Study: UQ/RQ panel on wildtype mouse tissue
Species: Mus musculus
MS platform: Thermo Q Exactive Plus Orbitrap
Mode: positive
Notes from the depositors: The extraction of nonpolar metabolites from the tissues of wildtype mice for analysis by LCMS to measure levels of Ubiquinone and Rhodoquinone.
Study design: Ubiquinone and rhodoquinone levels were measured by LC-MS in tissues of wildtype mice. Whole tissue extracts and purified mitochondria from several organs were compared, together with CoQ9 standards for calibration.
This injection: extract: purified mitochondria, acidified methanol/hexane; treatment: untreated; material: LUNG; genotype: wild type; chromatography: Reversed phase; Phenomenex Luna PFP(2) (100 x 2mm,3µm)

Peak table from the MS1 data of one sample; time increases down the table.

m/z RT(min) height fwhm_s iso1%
679.691 9.72 3.2e4 2 -
630.785 9.72 3.1e4 2 -
870.719 9.72 3.1e4 2 -
948.566 9.72 2.9e4 4 -
624.738 9.72 2.9e4 2 -
620.759 9.72 2.5e4 1 -
636.770 9.72 2.4e4 1 -
657.986 9.72 2.2e4 2 50
688.740 9.72 2.0e4 1 -
915.551 9.72 1.6e4 1 -
757.710 9.72 1.4e4 2 -
628.779 9.72 1.3e4 2 -
740.660 9.72 1.3e4 1 -
689.735 9.73 3.2e4 2 -
700.772 9.73 2.9e4 1 -
835.616 9.73 2.8e4 3 -
777.572 9.73 2.4e4 1 -
676.688 9.73 2.4e4 2 -
693.707 9.73 2.0e4 1 -
845.678 9.73 1.9e4 2 -
726.687 9.73 1.9e4 1 -
692.717 9.73 1.8e4 2 -
848.632 9.73 1.6e4 2 -
727.696 9.73 1.6e4 1 71
603.787 9.73 1.6e4 2 -
629.785 9.73 1.4e4 1 -
656.989 9.73 1.3e4 3 -
928.584 9.73 1.3e4 4 -
665.680 9.73 1.3e4 1 -
809.599 9.73 2.6e4 4 -
791.570 9.73 1.9e4 1 -
725.683 9.73 1.7e4 1 -
760.460 9.73 1.6e4 3 -
802.637 9.73 1.6e4 2 -
610.714 9.73 1.6e4 1 -
842.657 9.73 1.5e4 2 -
687.642 9.73 1.3e4 1 -
862.511 9.73 1.8e4 5 -
604.777 9.73 1.6e4 3 -
616.792 9.73 1.5e4 2 -
833.609 9.73 1.5e4 2 -
927.575 9.73 1.3e4 1 -
796.564 9.73 2.1e4 1 -
807.589 9.73 2.1e4 2 -
708.689 9.73 2.0e4 2 -
742.678 9.73 1.5e4 1 -
625.395 9.73 1.3e4 3 -
946.564 9.74 2.2e4 4 -
949.561 9.74 1.9e4 4 86
863.495 9.74 1.9e4 2 -
724.663 9.74 1.4e4 2 -
732.423 9.74 1.6e4 4 -
611.723 9.74 1.5e4 1 -
757.579 9.75 1.6e4 1 -
796.579 9.75 2.4e4 1 -
793.561 9.75 1.7e4 2 -
945.497 9.75 1.4e4 3 -
940.773 9.75 1.3e4 7 -
954.792 9.75 5.1e4 6 -
834.617 9.75 4.1e4 8 -
781.587 9.75 2.5e4 5 -
854.483 9.75 2.4e4 2 67
812.644 9.75 1.8e4 1 -
852.444 9.75 1.8e4 2 -
847.477 9.75 1.6e4 2 -
738.506 9.75 5.0e4 7 -
783.573 9.75 3.4e4 9 -
827.460 9.75 2.4e4 7 73
884.743 9.75 1.6e4 6 -
851.451 9.75 1.5e4 1 -
927.768 9.76 2.6e4 5 -
871.713 9.76 2.5e4 3 -
769.556 9.76 2.0e4 1 -
887.764 9.76 1.9e4 4 -
844.693 9.76 4.9e4 6 60
746.576 9.76 4.1e4 7 -
768.560 9.76 4.0e4 6 41
808.587 9.76 4.0e4 6 -
955.794 9.76 3.4e4 4 32
777.557 9.76 3.0e4 5 -
858.711 9.76 2.7e4 1 -
796.589 9.76 2.4e4 3 -
952.775 9.76 1.9e4 6 58
874.711 9.76 1.7e4 1 -
728.560 9.76 3.7e4 9 -
944.478 9.76 2.1e4 2 -
978.789 9.76 1.4e4 5 -
926.764 9.76 4.0e4 7 -
770.571 9.76 3.5e4 6 -
772.520 9.76 3.1e4 6 -
739.512 9.76 2.8e4 2 -
875.491 9.76 1.8e4 3 88
749.519 9.76 1.6e4 1 -
914.761 9.76 1.6e4 7 67
870.703 9.77 3.5e4 4 -
725.523 9.77 3.2e4 7 49
814.545 9.77 3.1e4 12 -
744.560 9.77 2.6e4 5 -
763.610 9.77 3.2e4 5 -
773.541 9.77 1.6e4 5 -
